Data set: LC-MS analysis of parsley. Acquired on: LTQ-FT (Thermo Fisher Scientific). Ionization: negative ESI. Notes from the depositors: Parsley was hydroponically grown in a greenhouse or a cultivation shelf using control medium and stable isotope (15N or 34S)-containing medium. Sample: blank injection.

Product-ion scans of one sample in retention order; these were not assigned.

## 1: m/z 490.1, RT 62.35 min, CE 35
#M/Z|INTENSITY (%)
452.2|3
454.2|100

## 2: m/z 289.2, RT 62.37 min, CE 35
#M/Z|INTENSITY (%)
271.2|100

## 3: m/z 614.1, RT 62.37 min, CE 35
#M/Z|INTENSITY (%)
279.5|10
341.1|10
342.7|12
363.6|20
389.5|10
411.7|10
465.6|30
491.5|13
511.2|15
528.5|12
568.4|18
570.3|22
571.5|9
593.6|100
594.2|20
596.5|50
599.6|39
604.3|6
605.8|32

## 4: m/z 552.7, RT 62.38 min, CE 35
#M/Z|INTENSITY (%)
196.9|2
203.0|3
203.9|3
207.5|2
221.9|62
330.8|3
341.2|4
371.1|2
394.2|5
449.6|2
450.2|5
454.0|3
456.4|100
457.5|24
467.8|4
473.6|3
499.2|2
508.3|12
509.4|3
514.4|8
516.5|26
517.4|8
524.7|6
534.7|21
552.5|3

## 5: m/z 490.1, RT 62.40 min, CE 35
#M/Z|INTENSITY (%)
443.8|2
454.2|100
472.1|3

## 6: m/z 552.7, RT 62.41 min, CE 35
#M/Z|INTENSITY (%)
169.0|4
201.9|6
203.8|16
221.8|100
243.8|4
247.7|14
281.0|7
291.9|8
316.1|2
405.3|4
422.0|2
436.3|4
438.9|13
443.9|10
456.1|98
457.2|45
487.2|7
490.7|5
494.9|3
499.4|3
507.2|12
508.5|25
509.4|6
514.3|21
515.3|6
516.3|14
524.6|4
531.9|9
534.1|11
535.1|24
544.2|2

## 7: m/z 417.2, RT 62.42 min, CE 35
#M/Z|INTENSITY (%)
131.1|2
160.9|7
173.4|12
199.4|4
217.3|4
233.3|5
235.3|4
247.2|5
289.3|11
305.5|13
315.3|3
323.3|5
325.3|4
329.2|5
330.1|4
331.0|3
332.2|14
335.5|17
347.2|6
353.3|91
355.2|7
371.1|100
373.1|16
379.3|6
380.7|9
381.3|20
389.1|18
398.6|6
399.3|48
400.3|9

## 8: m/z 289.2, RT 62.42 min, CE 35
#M/Z|INTENSITY (%)
271.2|100
273.2|5

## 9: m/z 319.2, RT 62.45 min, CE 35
#M/Z|INTENSITY (%)
207.2|3
241.2|6
257.1|10
273.1|4
275.0|2
283.2|5
301.1|100

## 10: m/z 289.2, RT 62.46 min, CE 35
#M/Z|INTENSITY (%)
245.1|2
271.2|100
273.3|3

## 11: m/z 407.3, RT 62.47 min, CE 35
#M/Z|INTENSITY (%)
293.0|11
293.9|2
309.5|3
310.9|100
312.0|12
338.9|3
343.4|16
361.2|41
365.5|4
369.1|13
371.0|12
372.3|15
375.6|2
389.2|73
390.1|7

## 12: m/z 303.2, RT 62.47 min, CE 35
#M/Z|INTENSITY (%)
285.2|100
287.2|3

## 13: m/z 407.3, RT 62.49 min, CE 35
#M/Z|INTENSITY (%)
199.6|2
230.9|2
274.7|3
293.0|28
310.9|100
312.0|10
329.1|4
339.0|5
343.4|21
345.5|3
360.7|5
361.3|55
362.1|5
364.1|6
369.2|15
371.2|11
372.1|20
389.2|51
390.1|11

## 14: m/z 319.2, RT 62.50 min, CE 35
#M/Z|INTENSITY (%)
241.2|10
257.3|11
283.2|6
301.1|100
303.5|2

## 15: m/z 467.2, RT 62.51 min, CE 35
#M/Z|INTENSITY (%)
149.3|11
243.0|12
279.2|4
319.4|17
347.9|27
349.8|16
359.3|10
369.3|9
371.3|6
374.9|10
386.1|32
393.9|6
398.1|51
403.7|7
407.0|49
409.2|27
420.2|63
421.5|48
422.1|7
423.2|34
424.7|8
428.4|6
429.2|11
429.8|6
431.5|16
448.1|10
449.2|100
450.1|47
451.5|62
458.5|30

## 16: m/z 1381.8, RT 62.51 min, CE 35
#M/Z|INTENSITY (%)
654.9|13
1382.1|100

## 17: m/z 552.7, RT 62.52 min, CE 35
#M/Z|INTENSITY (%)
203.9|22
219.8|11
220.7|7
221.9|68
303.3|3
316.8|10
355.1|11
389.0|4
418.0|6
420.0|3
428.8|3
453.4|3
454.4|4
455.5|5
456.3|100
457.2|32
475.5|5
483.3|2
484.0|4
484.9|4
486.1|3
488.9|4
494.8|6
503.1|3
506.1|10
507.2|7
508.4|4
511.3|5
514.5|9
516.0|30
517.3|8
524.8|3
533.5|7
534.7|14
537.4|3
543.3|24

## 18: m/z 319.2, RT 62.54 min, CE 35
#M/Z|INTENSITY (%)
207.2|4
239.2|2
241.2|10
257.3|18
276.3|2
283.2|9
300.3|12
301.2|100

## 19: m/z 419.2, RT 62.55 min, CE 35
#M/Z|INTENSITY (%)
257.2|3
273.2|3
304.8|4
321.1|3
323.2|2
350.1|2
351.0|5
355.3|28
360.1|4
370.5|3
373.2|100
375.3|15
376.3|5
383.0|3
384.0|13
391.4|4
401.1|13
410.3|5

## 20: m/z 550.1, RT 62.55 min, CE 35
#M/Z|INTENSITY (%)
166.7|2
201.7|18
202.9|6
213.3|5
219.8|88
304.2|5
318.0|2
321.1|5
408.1|4
418.1|2
449.3|4
454.3|100
476.4|3
486.3|3
496.2|3
503.3|4
504.0|8
505.9|4
509.4|4
512.4|5
514.1|46
522.1|3
532.2|14
541.2|3
549.8|6

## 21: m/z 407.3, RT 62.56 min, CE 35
#M/Z|INTENSITY (%)
293.0|18
311.0|100
312.1|9
327.5|2
329.3|3
331.1|2
333.1|2
340.0|2
343.3|49
345.1|3
361.2|57
363.1|5
364.1|3
369.2|18
370.6|7
371.3|6
372.2|3
379.0|2
380.9|2
389.3|76
390.2|5
398.1|6

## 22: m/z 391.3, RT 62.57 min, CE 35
#M/Z|INTENSITY (%)
217.2|3
237.2|2
261.2|3
267.2|2
275.4|3
297.1|5
305.2|3
317.4|4
327.3|17
337.4|3
345.3|100
346.2|4
347.1|4
355.5|5
357.1|6
364.6|5
372.0|7
373.1|28
374.2|2
375.6|2

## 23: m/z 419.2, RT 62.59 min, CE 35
#M/Z|INTENSITY (%)
164.8|3
213.4|2
231.5|4
234.0|2
315.3|3
321.0|2
353.4|4
355.4|26
373.2|100
374.4|3
375.6|3
383.3|4
384.0|4
391.0|3
401.2|8
402.5|4
403.6|3
412.2|3

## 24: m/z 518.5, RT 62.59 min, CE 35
#M/Z|INTENSITY (%)
250.2|3
272.2|2
281.3|2
368.2|2
404.6|3
425.1|3
446.2|9
455.5|30
456.3|5
472.2|14
472.8|2
479.1|3
480.1|11
482.2|100
483.2|17
499.7|21
501.2|4
503.3|4
509.7|3

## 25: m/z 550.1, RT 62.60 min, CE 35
#M/Z|INTENSITY (%)
201.9|12
219.8|98
306.8|6
383.4|3
405.2|3
414.1|5
418.2|5
419.2|4
454.3|100
455.5|6
460.2|10
462.3|2
472.0|2
476.5|4
480.0|5
482.8|4
503.3|6
504.2|13
507.0|2
512.3|13
514.2|76
514.8|3
530.1|3
532.1|11
532.9|2

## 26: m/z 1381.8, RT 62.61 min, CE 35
#M/Z|INTENSITY (%)
1307.8|100

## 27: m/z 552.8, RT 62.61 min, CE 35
#M/Z|INTENSITY (%)
203.8|16
219.7|5
221.8|36
251.1|6
289.1|3
314.1|5
409.3|3
437.2|2
454.3|4
456.3|100
457.2|22
466.0|4
478.5|3
482.1|6
484.0|5
484.9|2
492.1|2
506.6|4
507.5|3
508.1|4
509.1|6
514.3|14
516.2|18
517.0|7
525.2|3
531.4|3
533.0|3
534.4|8
538.0|2

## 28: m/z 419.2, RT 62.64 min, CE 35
#M/Z|INTENSITY (%)
131.1|2
242.3|2
251.1|6
273.4|4
274.9|4
315.4|5
327.3|7
329.4|7
337.2|14
339.6|5
351.2|9
355.2|48
356.2|3
357.3|7
373.2|100
374.8|2
375.5|2
376.1|6
381.1|3
382.8|11
383.9|5
391.2|4
400.7|8
401.3|24
402.0|2
403.2|2

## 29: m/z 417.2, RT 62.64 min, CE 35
#M/Z|INTENSITY (%)
162.9|3
211.2|4
259.4|14
261.4|3
289.0|3
293.1|2
301.0|5
319.4|3
321.0|4
323.9|7
332.2|18
335.5|19
337.2|8
339.5|11
342.5|12
345.1|11
353.3|100
354.3|5
367.5|6
371.1|99
371.8|3
373.2|6
374.1|4
377.2|3
379.2|3
380.1|5
387.3|7
397.7|5
398.5|19
399.2|83
400.4|12
417.2|9

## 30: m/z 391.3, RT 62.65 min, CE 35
#M/Z|INTENSITY (%)
165.0|2
199.0|7
217.1|3
221.3|6
229.1|3
287.2|2
291.5|6
300.3|2
305.2|7
310.4|3
311.1|2
317.0|3
327.3|11
329.3|3
331.0|3
332.1|5
337.4|3
345.2|100
347.0|6
348.0|5
349.1|6
353.5|3
355.3|13
356.2|3
373.2|38
373.9|3
